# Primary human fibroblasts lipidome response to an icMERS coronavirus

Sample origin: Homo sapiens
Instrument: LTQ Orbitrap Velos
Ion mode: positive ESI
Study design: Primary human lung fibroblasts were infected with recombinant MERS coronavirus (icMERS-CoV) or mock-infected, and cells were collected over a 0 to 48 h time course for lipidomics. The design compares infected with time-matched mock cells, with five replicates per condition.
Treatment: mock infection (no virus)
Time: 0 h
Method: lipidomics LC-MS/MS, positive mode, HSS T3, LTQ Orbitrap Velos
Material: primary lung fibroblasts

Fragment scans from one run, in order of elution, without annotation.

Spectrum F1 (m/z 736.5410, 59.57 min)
(551.3292, 39)
(295.3187, 155)
(294.3153, 157)
(186.0776, 93)
(185.0768, 241)
(184.0733, 1000)

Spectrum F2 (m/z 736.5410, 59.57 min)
(663.5272, 506)
(295.2997, 167)
(294.2817, 163)
(186.0929, 56)
(185.0051, 203)
(184.0061, 1000)

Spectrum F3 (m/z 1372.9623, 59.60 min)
(1338.0552, 512)
(1213.2610, 411)
(1197.9270, 537)
(1170.9690, 462)
(1169.9543, 845)
(1008.8831, 1000)
(789.8174, 393)
(786.6764, 482)
(782.6531, 589)
(760.6511, 445)

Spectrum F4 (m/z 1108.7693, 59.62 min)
(1090.8630, 1000)
(946.8593, 158)
(928.8470, 198)
(784.7748, 46)
(766.7222, 100)
(622.7064, 109)
(604.6947, 641)
(586.6888, 52)
(264.1696, 47)

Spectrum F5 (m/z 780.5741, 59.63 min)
(639.5715, 70)
(597.4854, 47)
(394.2988, 103)
(393.2957, 200)
(392.2919, 122)
(389.2957, 736)
(388.2924, 1000)
(387.2888, 584)
(294.3159, 50)
(184.0732, 473)

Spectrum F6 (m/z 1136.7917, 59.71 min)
(1118.9546, 1000)
(972.4296, 63)
(956.9677, 124)
(812.6794, 45)
(794.9056, 98)
(793.9906, 51)
(632.7833, 263)
(631.8162, 204)
(630.8624, 178)
(614.8149, 57)

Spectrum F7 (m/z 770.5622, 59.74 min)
(629.5504, 318)
(341.3051, 196)
(184.0734, 1000)

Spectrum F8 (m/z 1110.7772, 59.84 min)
(1092.9661, 1000)
(948.8297, 139)
(948.0950, 69)
(947.0688, 86)
(931.0125, 198)
(786.8310, 67)
(768.7747, 77)
(606.7259, 241)
(605.7723, 248)
(604.7993, 121)

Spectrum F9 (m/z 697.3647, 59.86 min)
(680.3148, 766)
(678.7565, 34)
(340.0584, 308)
(323.3360, 1000)
(322.6926, 50)
(305.3203, 186)

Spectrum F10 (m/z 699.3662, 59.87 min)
(682.3893, 1000)
(681.5187, 277)
(680.1121, 50)
(342.0673, 180)
(341.0012, 62)
(340.0216, 146)
(325.3197, 432)
(324.3465, 384)
(323.3196, 760)
(306.3587, 50)

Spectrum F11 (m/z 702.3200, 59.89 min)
(702.3211, 217)
(364.2610, 130)
(339.2891, 1000)
(313.2738, 121)
(311.2581, 144)
(266.2842, 65)

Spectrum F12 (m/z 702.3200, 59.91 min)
(684.6924, 175)
(392.3801, 182)
(390.3330, 136)
(364.3239, 1000)
(339.3380, 226)

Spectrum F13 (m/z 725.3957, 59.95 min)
(707.7599, 281)
(682.5552, 417)
(681.5438, 840)
(666.6354, 765)
(627.5790, 870)
(601.6645, 340)
(600.5905, 1000)
(599.5845, 152)
(365.3073, 411)
(364.3004, 606)

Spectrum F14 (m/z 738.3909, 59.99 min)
(720.7831, 365)
(695.5996, 844)
(679.6266, 175)
(640.5443, 130)
(614.7583, 594)
(597.6625, 143)
(400.3767, 129)
(378.3502, 1000)
(361.3478, 331)
(184.0829, 182)

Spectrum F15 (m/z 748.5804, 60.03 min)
(607.6543, 1000)
(606.7460, 187)
(605.7090, 94)
(184.0201, 324)

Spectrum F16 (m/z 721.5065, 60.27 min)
(580.5378, 84)
(371.0467, 1000)
(186.0776, 62)
(185.0770, 131)
(184.0733, 715)

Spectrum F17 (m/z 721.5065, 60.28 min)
(580.6566, 302)
(371.0968, 1000)
(185.0381, 41)
(184.0170, 206)

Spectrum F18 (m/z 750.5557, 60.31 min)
(707.6193, 162)
(626.6919, 273)
(625.6811, 252)
(609.8200, 798)
(608.7244, 228)
(607.7337, 262)
(390.3689, 148)
(364.4095, 148)
(185.0235, 247)
(184.0470, 1000)

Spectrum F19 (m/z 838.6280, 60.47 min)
(791.7867, 63)
(779.6867, 123)
(778.7635, 95)
(761.6606, 31)
(653.6443, 131)
(184.9921, 86)
(184.0193, 1000)

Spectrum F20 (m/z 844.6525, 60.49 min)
(826.8022, 111)
(801.7724, 96)
(786.7402, 123)
(785.7578, 492)
(784.6214, 67)
(721.6739, 121)
(703.7996, 122)
(659.6798, 1000)
(588.5216, 37)
(184.0148, 196)

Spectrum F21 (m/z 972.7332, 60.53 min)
(955.8663, 33)
(954.8232, 1000)
(936.8888, 36)
(648.6936, 97)
(630.6892, 598)

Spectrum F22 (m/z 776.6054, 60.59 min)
(758.5601, 64)
(733.6034, 163)
(732.5828, 38)
(652.5807, 63)
(651.6341, 37)
(392.3293, 271)
(385.2962, 83)
(185.9644, 73)
(184.9705, 214)
(183.9865, 1000)

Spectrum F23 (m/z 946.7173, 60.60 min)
(735.1019, 44)
(554.3812, 42)
(465.7638, 54)
(348.1627, 45)
(284.3288, 60)
(282.2792, 177)
(273.8307, 53)
(264.2684, 1000)
(252.2679, 131)
(184.0734, 311)

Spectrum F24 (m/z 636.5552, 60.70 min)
(618.6161, 375)
(527.8422, 220)
(409.0335, 206)
(363.2871, 433)
(323.3305, 199)
(313.2739, 1000)
(309.2771, 674)
(283.2625, 671)
(184.0721, 486)
(104.1064, 231)

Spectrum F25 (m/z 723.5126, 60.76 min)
(599.4967, 175)
(598.5517, 196)
(577.5175, 199)
(186.0774, 192)
(185.0767, 308)
(184.0732, 1000)
(146.9817, 626)

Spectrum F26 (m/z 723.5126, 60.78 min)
(706.5675, 80)
(705.7848, 73)
(678.5704, 81)
(664.5773, 166)
(663.6946, 35)
(599.6129, 1000)
(598.6391, 232)
(577.7006, 85)
(185.0297, 64)
(183.9664, 113)

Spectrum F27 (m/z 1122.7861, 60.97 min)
(1104.9056, 1000)
(960.8491, 156)
(942.9525, 216)
(780.8738, 72)
(636.7462, 158)
(618.7203, 774)

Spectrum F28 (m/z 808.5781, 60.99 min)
(749.6349, 1000)
(748.6945, 211)
(628.8000, 70)
(625.6716, 160)
(184.0280, 106)

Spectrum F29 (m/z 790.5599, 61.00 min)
(649.5145, 72)
(186.0775, 137)
(185.0768, 224)
(184.0733, 1000)

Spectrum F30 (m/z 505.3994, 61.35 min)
(497.0795, 44)
(488.6860, 82)
(487.5814, 1000)
(447.5106, 96)
(445.3325, 48)
(351.3835, 43)
(219.2664, 56)
(193.2343, 45)
(165.1912, 42)
(123.0650, 51)

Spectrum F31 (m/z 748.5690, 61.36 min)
(624.6957, 84)
(607.6562, 112)
(185.9992, 38)
(184.9921, 164)
(184.0062, 1000)

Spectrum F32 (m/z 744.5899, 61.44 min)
(685.6863, 60)
(684.6227, 118)
(603.6315, 209)
(504.4497, 70)
(184.0059, 1000)

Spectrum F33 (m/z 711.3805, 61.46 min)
(694.2466, 716)
(692.7477, 117)
(666.5736, 133)
(587.7598, 96)
(586.6536, 216)
(565.7366, 90)
(564.6359, 255)
(339.9852, 273)
(337.3580, 1000)
(319.3065, 221)

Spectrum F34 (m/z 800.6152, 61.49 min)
(757.5953, 100)
(740.6470, 35)
(659.6981, 136)
(658.6748, 38)
(184.0054, 1000)

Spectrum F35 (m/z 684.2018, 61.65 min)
(429.0883, 464)
(359.0284, 1000)
(355.0701, 760)
(341.0176, 988)
(285.0096, 235)
(281.0512, 188)
(239.0949, 183)
(225.0430, 348)
(221.0843, 487)
(149.0448, 324)

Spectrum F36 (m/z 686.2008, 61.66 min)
(431.0869, 540)
(361.0257, 1000)
(360.0287, 507)
(359.0284, 945)
(357.0674, 710)
(355.0699, 658)
(343.0158, 921)
(341.0174, 858)
(221.0843, 691)
(149.0448, 618)

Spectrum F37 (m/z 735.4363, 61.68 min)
(718.3298, 430)
(716.7350, 36)
(690.7010, 33)
(611.5602, 50)
(379.4317, 1000)
(378.3274, 31)
(361.4396, 366)
(322.0258, 245)
(185.0075, 95)
(184.0195, 918)

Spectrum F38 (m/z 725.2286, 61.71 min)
(707.7189, 350)
(706.6069, 211)
(681.6254, 188)
(669.4384, 181)
(666.5508, 1000)
(627.6712, 404)
(601.6260, 994)
(600.6540, 591)
(365.3195, 198)
(364.2877, 620)

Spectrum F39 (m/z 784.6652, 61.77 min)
(725.5048, 91)
(601.5156, 115)
(579.5339, 59)
(264.2684, 52)
(184.0733, 1000)
(146.9817, 131)

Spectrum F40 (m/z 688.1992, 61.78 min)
(363.0239, 429)
(362.0255, 436)
(361.0262, 1000)
(343.0151, 943)
(287.0064, 396)
(227.0394, 388)
(225.0433, 409)
(221.0844, 477)
(151.0415, 403)
(149.0448, 844)

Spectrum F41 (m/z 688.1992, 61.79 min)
(671.5321, 448)
(433.1284, 942)
(432.1192, 630)
(431.1288, 1000)
(430.1584, 257)
(429.1390, 154)
(359.0896, 152)
(358.0980, 109)
(357.0728, 242)
(343.0435, 135)

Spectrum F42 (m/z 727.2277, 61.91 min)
(709.7391, 258)
(684.6053, 477)
(683.5272, 1000)
(669.9243, 298)
(668.6089, 257)
(667.4887, 410)
(628.7253, 157)
(603.6597, 181)
(602.4508, 424)
(414.4407, 161)

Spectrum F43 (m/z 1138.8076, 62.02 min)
(1120.8926, 1000)
(976.9624, 99)
(976.1611, 41)
(958.9219, 159)
(796.8049, 59)
(652.7014, 45)
(651.7628, 49)
(634.7480, 312)
(633.7495, 287)
(632.8430, 170)

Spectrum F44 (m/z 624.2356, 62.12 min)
(369.1218, 119)
(355.0702, 84)
(299.0618, 265)
(295.1031, 372)
(281.0511, 289)
(239.0950, 387)
(225.0430, 683)
(221.0844, 1000)
(207.0324, 130)
(149.0449, 413)

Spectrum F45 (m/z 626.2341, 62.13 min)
(297.0999, 205)
(295.1028, 284)
(281.0511, 215)
(239.0950, 381)
(227.0392, 294)
(225.0429, 658)
(223.0809, 408)
(222.0847, 272)
(221.0842, 1000)
(149.0448, 483)

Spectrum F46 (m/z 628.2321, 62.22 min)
(611.1940, 1000)
(610.0186, 155)
(373.1478, 210)
(372.1579, 154)
(371.1533, 321)
(341.3292, 502)
(297.0930, 327)
(223.0601, 254)
(222.0645, 142)
(221.0424, 165)

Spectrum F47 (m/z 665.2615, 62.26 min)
(648.7039, 402)
(647.7907, 220)
(646.7588, 174)
(630.8243, 86)
(617.9009, 42)
(609.5355, 1000)
(608.3761, 418)
(553.5356, 133)
(552.5438, 83)

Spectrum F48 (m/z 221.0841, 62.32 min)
(221.0844, 1000)
(204.9947, 59)
(203.1682, 322)
(202.0455, 71)
(175.1650, 235)
(163.1340, 77)
(161.1140, 234)
(143.1504, 62)
(129.0539, 112)
(117.0103, 411)

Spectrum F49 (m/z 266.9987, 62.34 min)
(224.9789, 1000)
(223.9783, 267)

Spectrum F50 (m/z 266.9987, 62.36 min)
(250.0862, 69)
(249.2629, 1000)
(231.2210, 157)
(221.1679, 69)
(211.1379, 96)
(209.1512, 151)
(207.0986, 121)
(169.1507, 176)
(137.0473, 84)
(122.9391, 140)

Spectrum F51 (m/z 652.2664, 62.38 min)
(635.6843, 179)
(634.7427, 1000)
(633.8154, 269)
(616.6380, 76)
(594.6409, 54)
(589.7423, 45)
(522.6331, 92)

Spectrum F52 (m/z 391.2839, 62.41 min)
(373.3637, 50)
(279.0878, 947)
(261.0955, 143)
(166.9564, 204)
(148.9365, 1000)
(113.0534, 292)
(71.0421, 117)

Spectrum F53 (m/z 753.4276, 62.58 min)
(735.6794, 189)
(710.5870, 448)
(709.6146, 913)
(629.6076, 401)
(628.6106, 1000)
(393.3261, 419)
(392.2825, 751)
(364.2150, 123)
(362.3331, 148)
(361.2707, 164)

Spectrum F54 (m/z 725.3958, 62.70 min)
(708.4355, 400)
(707.6944, 97)
(351.3716, 1000)
(340.0304, 238)
(333.3478, 261)

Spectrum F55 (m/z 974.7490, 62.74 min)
(973.1471, 57)
(775.4985, 49)
(607.0245, 52)
(591.0883, 59)
(266.9896, 1000)
(265.9904, 118)
(253.0820, 51)
(224.9790, 242)
(223.9785, 68)
(184.0732, 700)

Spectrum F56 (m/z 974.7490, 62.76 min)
(956.8274, 1000)
(812.7852, 40)
(794.8969, 43)
(650.7721, 113)
(632.7547, 708)

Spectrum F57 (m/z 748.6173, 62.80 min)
(730.8746, 35)
(624.8050, 60)
(607.7461, 570)
(606.7651, 45)
(371.2132, 92)
(364.3262, 73)
(186.1089, 77)
(185.0088, 207)
(184.0338, 1000)

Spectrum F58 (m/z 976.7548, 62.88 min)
(958.8887, 1000)
(813.2903, 34)
(652.8179, 119)
(634.7663, 442)
(633.7625, 169)
(632.7210, 117)

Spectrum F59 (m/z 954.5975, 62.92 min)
(937.0389, 1000)
(894.6003, 718)
(868.2723, 365)
(859.7063, 552)
(823.9319, 452)
(811.7601, 386)
(810.8936, 756)
(760.8230, 392)
(632.8185, 439)
(614.8036, 587)

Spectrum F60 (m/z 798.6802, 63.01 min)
(780.7792, 1000)
(755.6833, 124)
(739.7567, 292)
(738.7502, 61)
(657.7347, 624)
(636.7419, 58)
(618.7167, 217)
(615.6647, 61)
(185.0177, 143)
(184.0121, 739)
